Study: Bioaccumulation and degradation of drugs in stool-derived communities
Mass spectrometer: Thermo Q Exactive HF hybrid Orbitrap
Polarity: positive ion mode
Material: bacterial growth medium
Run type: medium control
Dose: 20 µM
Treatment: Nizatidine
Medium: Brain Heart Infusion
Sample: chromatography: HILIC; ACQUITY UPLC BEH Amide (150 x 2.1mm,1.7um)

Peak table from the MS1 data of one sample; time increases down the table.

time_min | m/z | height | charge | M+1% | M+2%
1.90 | 325.1874 | 4.6e5 | - | - | -
1.90 | 129.0661 | 4.2e5 | - | - | -
1.90 | 158.1541 | 3.9e5 | - | - | -
1.91 | 237.1599 | 1.6e6 | 1 | 13 | -
1.91 | 275.1027 | 1.2e6 | - | - | -
1.91 | 155.0816 | 1.2e6 | - | - | -
1.91 | 398.2402 | 7.9e5 | - | - | -
1.91 | 113.0712 | 6.6e5 | - | - | -
1.91 | 347.1969 | 6.4e5 | - | - | -
1.91 | 274.1762 | 5.5e5 | - | - | -
1.91 | 382.1836 | 5.0e5 | - | - | -
1.91 | 180.1132 | 4.6e5 | - | - | -
1.91 | 372.2248 | 4.1e5 | - | - | -
1.91 | 503.2534 | 4.1e5 | - | - | -
1.91 | 84.0452 | 4.1e5 | - | - | -
1.91 | 150.0776 | 3.5e5 | - | - | -
1.91 | 136.0759 | 3.5e5 | - | - | -
1.91 | 232.1545 | 2.5e6 | 1 | 14 | -
1.91 | 324.2032 | 2.0e6 | 1 | 15 | -
1.91 | 140.1071 | 6.8e5 | - | - | -
1.91 | 586.3816 | 6.4e5 | - | - | -
1.91 | 520.2407 | 6.2e5 | - | - | -
1.91 | 270.1895 | 6.2e5 | - | - | -
1.91 | 196.1447 | 5.9e5 | - | - | -
1.91 | 324.1291 | 5.8e5 | - | - | -
1.91 | 431.2657 | 5.1e5 | - | - | -
1.91 | 248.1395 | 5.1e5 | - | - | -
1.91 | 239.1502 | 4.1e5 | - | - | -
1.91 | 265.1182 | 3.7e5 | - | - | -
1.92 | 120.0810 | 2.4e6 | 1 | 9 | -
1.92 | 153.0408 | 1.8e6 | - | - | -
1.92 | 479.2119 | 1.2e6 | 1 | 23 | -
1.92 | 169.2572 | 1.2e6 | - | - | -
1.92 | 270.1450 | 1.1e6 | - | - | -
1.92 | 66.1159 | 9.3e5 | - | - | -
1.92 | 68.1300 | 8.8e5 | - | - | -
1.92 | 455.3232 | 8.6e5 | 1 | 37 | -
1.92 | 501.2714 | 8.2e5 | - | - | -
1.92 | 211.1079 | 7.5e5 | - | - | -
1.92 | 266.1865 | 6.4e5 | - | - | -
1.92 | 511.1491 | 6.4e5 | - | - | -
1.92 | 141.0660 | 5.7e5 | - | - | -
1.92 | 110.0604 | 5.7e5 | - | - | -
1.92 | 312.1302 | 5.6e5 | - | - | -
1.92 | 370.0698 | 5.6e5 | - | - | -
1.92 | 372.2131 | 4.8e5 | - | - | -
1.92 | 84.1263 | 3.9e5 | - | - | -
1.92 | 188.1394 | 3.8e5 | - | - | -
1.92 | 234.1339 | 3.7e5 | - | - | -
1.92 | 360.1528 | 3.5e5 | - | - | -
1.93 | 206.0847 | 2.0e6 | - | - | -
1.93 | 128.1072 | 2.0e6 | - | - | -
1.93 | 134.0715 | 1.9e6 | - | - | -
1.93 | 507.2819 | 1.7e6 | 1 | 31 | -
1.93 | 324.0644 | 1.1e6 | - | - | -
1.93 | 287.1717 | 9.2e5 | - | - | -
1.93 | 329.0432 | 8.8e5 | - | - | -
1.93 | 133.0722 | 8.7e5 | - | - | -
1.93 | 275.1392 | 6.4e5 | - | - | -
1.93 | 269.1322 | 4.7e5 | - | - | -
1.93 | 228.1345 | 4.2e5 | - | - | -
1.93 | 251.1009 | 3.9e5 | - | - | -
1.93 | 337.2237 | 3.9e5 | - | - | -
1.93 | 339.1667 | 3.9e5 | - | - | -
1.93 | 261.1447 | 3.9e5 | - | - | -
1.93 | 103.0546 | 3.8e5 | - | - | -
1.93 | 360.2131 | 3.7e5 | - | - | -
1.93 | 449.2009 | 3.6e5 | - | - | -
1.93 | 91.0547 | 3.5e5 | - | - | -
1.94 | 365.1823 | 4.0e6 | 1 | 17 | -
1.94 | 473.2766 | 3.6e6 | 1 | 31 | -
1.94 | 222.1715 | 3.3e6 | - | - | -
1.94 | 427.2191 | 2.1e6 | 1 | 19 | -
1.94 | 264.1345 | 1.7e6 | 1 | 15 | -
1.94 | 479.2617 | 1.2e6 | 1 | 25 | -
1.94 | 203.0486 | 8.8e5 | - | - | -
1.94 | 366.2023 | 8.3e5 | - | - | -
1.94 | 406.1973 | 5.4e5 | - | - | -
1.94 | 322.1877 | 4.9e5 | - | - | -
1.94 | 138.0915 | 3.8e6 | 1 | 10 | -
1.94 | 205.0643 | 2.1e6 | - | - | -
1.94 | 544.2408 | 2.1e6 | 1 | 30 | -
1.94 | 190.1075 | 1.9e6 | 1 | 10 | 19
1.94 | 115.0869 | 6.6e5 | - | - | -
1.94 | 230.1156 | 4.6e5 | - | - | -
1.94 | 146.1289 | 4.5e5 | - | - | -
1.94 | 641.3295 | 4.5e5 | - | - | -
1.94 | 701.3877 | 4.4e5 | 1 | 32 | -
1.94 | 573.3038 | 4.2e5 | - | - | -
1.94 | 338.1824 | 4.0e5 | - | - | -
1.94 | 259.1443 | 3.7e5 | - | - | -
1.95 | 125.0711 | 3.8e6 | 1 | 8 | -
1.95 | 203.1028 | 2.8e6 | 1 | 9 | -
1.95 | 303.1705 | 2.3e6 | - | - | -
1.95 | 221.1034 | 1.3e6 | - | - | -
1.95 | 475.2927 | 1.3e6 | 1 | 23 | -
1.95 | 392.2547 | 1.2e6 | 1 | 24 | -
1.95 | 242.1864 | 1.1e6 | - | - | -
1.95 | 604.3347 | 1.1e6 | 1 | 37 | -
1.95 | 295.1290 | 1.0e6 | - | - | -
1.95 | 60.0580 | 8.1e5 | - | - | -
1.95 | 230.1864 | 6.0e5 | - | - | -
1.95 | 443.3231 | 5.7e5 | - | - | -
1.95 | 225.0848 | 4.4e5 | - | - | -
1.95 | 572.3659 | 3.9e5 | - | - | -
1.95 | 574.2868 | 3.9e5 | - | - | -
1.95 | 330.1814 | 3.6e5 | - | - | -
1.95 | 130.0654 | 3.5e5 | - | - | -
1.95 | 257.1498 | 3.5e5 | - | - | -
1.95 | 374.1829 | 3.5e5 | - | - | -
1.96 | 262.0977 | 1.6e6 | - | - | -
1.96 | 151.0867 | 1.0e6 | - | - | -
1.96 | 342.1812 | 3.8e5 | - | - | -
1.96 | 126.0663 | 4.4e6 | 1 | 8 | -
1.96 | 172.1082 | 2.3e6 | - | - | -
1.96 | 239.1755 | 2.0e6 | - | - | -
1.96 | 175.0867 | 1.9e6 | - | - | -
1.96 | 184.0969 | 6.9e5 | - | - | -
1.96 | 318.2178 | 6.8e5 | - | - | -
1.96 | 114.0552 | 6.6e5 | - | - | -
1.96 | 193.0973 | 5.8e5 | - | - | -
1.96 | 245.1285 | 5.1e5 | - | - | -
1.96 | 275.1602 | 4.5e5 | - | - | -
1.96 | 150.0663 | 4.1e5 | - | - | -
1.96 | 248.1606 | 3.7e5 | - | - | -
1.96 | 428.2504 | 3.5e5 | - | - | -
1.97 | 402.3077 | 2.7e6 | 1 | 21 | -
1.97 | 60.0643 | 2.1e6 | - | - | -
1.97 | 313.1548 | 1.6e6 | 1 | 17 | -
1.97 | 552.3758 | 1.3e6 | 1 | 29 | -
1.97 | 221.0922 | 9.7e5 | - | - | -
1.97 | 117.1025 | 9.6e5 | - | - | -
1.97 | 283.1289 | 9.1e5 | - | - | -
1.97 | 160.1333 | 6.7e5 | - | - | -
1.97 | 390.1760 | 5.8e5 | - | - | -
1.97 | 84.0561 | 5.8e5 | - | - | -
1.97 | 246.1336 | 5.2e5 | - | - | -
1.97 | 259.1035 | 5.0e5 | - | - | -
1.97 | 208.1558 | 4.9e5 | - | - | -
1.97 | 225.1599 | 4.3e5 | - | - | -
1.97 | 512.2871 | 4.2e5 | - | - | -
1.97 | 254.2230 | 3.5e5 | - | - | -
1.98 | 211.1191 | 1.5e6 | - | - | -
1.98 | 298.1149 | 1.1e6 | - | - | -
1.98 | 554.3303 | 1.0e6 | 1 | 26 | -
1.98 | 147.0553 | 9.1e5 | - | - | -
1.98 | 138.1027 | 9.0e5 | - | - | -
1.98 | 177.1387 | 8.3e5 | - | - | -
1.98 | 213.1599 | 5.2e5 | - | - | -
1.98 | 280.9958 | 5.0e5 | - | - | -
1.98 | 75.0688 | 4.9e5 | - | - | -
1.98 | 434.2772 | 3.9e5 | - | - | -
1.98 | 169.0972 | 3.8e6 | 1 | 9 | -
1.98 | 127.0729 | 3.5e6 | - | - | -
1.98 | 200.0919 | 2.3e6 | - | - | -
1.98 | 109.0763 | 1.6e6 | - | - | -
1.98 | 215.0486 | 8.7e5 | - | - | -
1.98 | 286.1552 | 3.7e5 | - | - | -
1.98 | 184.0830 | 3.6e5 | - | - | -
1.99 | 285.1347 | 4.3e6 | 1 | 17 | -
1.99 | 131.0948 | 2.5e6 | - | - | -
1.99 | 303.1341 | 1.3e6 | - | - | -
1.99 | 473.3450 | 8.8e5 | 1 | 25 | -
1.99 | 107.0706 | 8.6e5 | - | - | -
1.99 | 273.1324 | 7.5e5 | - | - | -
1.99 | 155.0453 | 4.3e5 | - | - | -
1.99 | 346.1368 | 3.8e5 | - | - | -
2.00 | 62.7869 | 3.0e6 | - | - | -
2.00 | 252.1475 | 2.8e6 | - | - | -
2.00 | 264.1708 | 2.6e6 | 1 | 17 | -
2.00 | 441.3074 | 2.2e6 | 1 | 24 | -
2.00 | 62.7879 | 2.2e6 | - | - | -
2.00 | 594.3982 | 2.0e6 | - | - | -
2.00 | 625.3674 | 1.5e6 | - | - | -
2.00 | 299.1967 | 1.4e6 | - | - | -
2.00 | 186.0874 | 1.4e6 | - | - | -
2.00 | 626.3686 | 1.2e6 | - | - | -
2.00 | 100.0509 | 1.1e6 | - | - | -
2.00 | 110.0716 | 9.6e5 | - | - | -
2.00 | 351.0754 | 7.4e5 | - | - | -
2.00 | 128.0708 | 6.4e5 | - | - | -
2.00 | 231.1450 | 5.0e5 | - | - | -
2.00 | 534.2330 | 4.8e5 | - | - | -
2.00 | 291.1162 | 4.6e5 | - | - | -
2.00 | 137.1416 | 4.3e5 | - | - | -
2.00 | 148.1081 | 4.0e5 | - | - | -
2.00 | 219.1242 | 3.9e5 | - | - | -
2.00 | 370.2086 | 1.9e6 | - | - | -
2.00 | 169.0609 | 1.7e6 | - | - | -
2.00 | 196.0970 | 1.2e6 | - | - | -
2.00 | 333.1812 | 1.2e6 | 1 | 19 | -
2.00 | 99.0557 | 1.0e6 | - | - | -
2.00 | 252.1695 | 8.8e5 | - | - | -
2.00 | 273.1601 | 7.7e5 | - | - | -
2.00 | 144.1020 | 7.4e5 | - | - | -
2.00 | 541.3352 | 6.8e5 | - | - | -
2.00 | 588.4330 | 6.8e5 | - | - | -
2.00 | 390.2240 | 6.5e5 | - | - | -
2.00 | 198.1602 | 6.2e5 | - | - | -
2.00 | 271.1444 | 5.7e5 | - | - | -
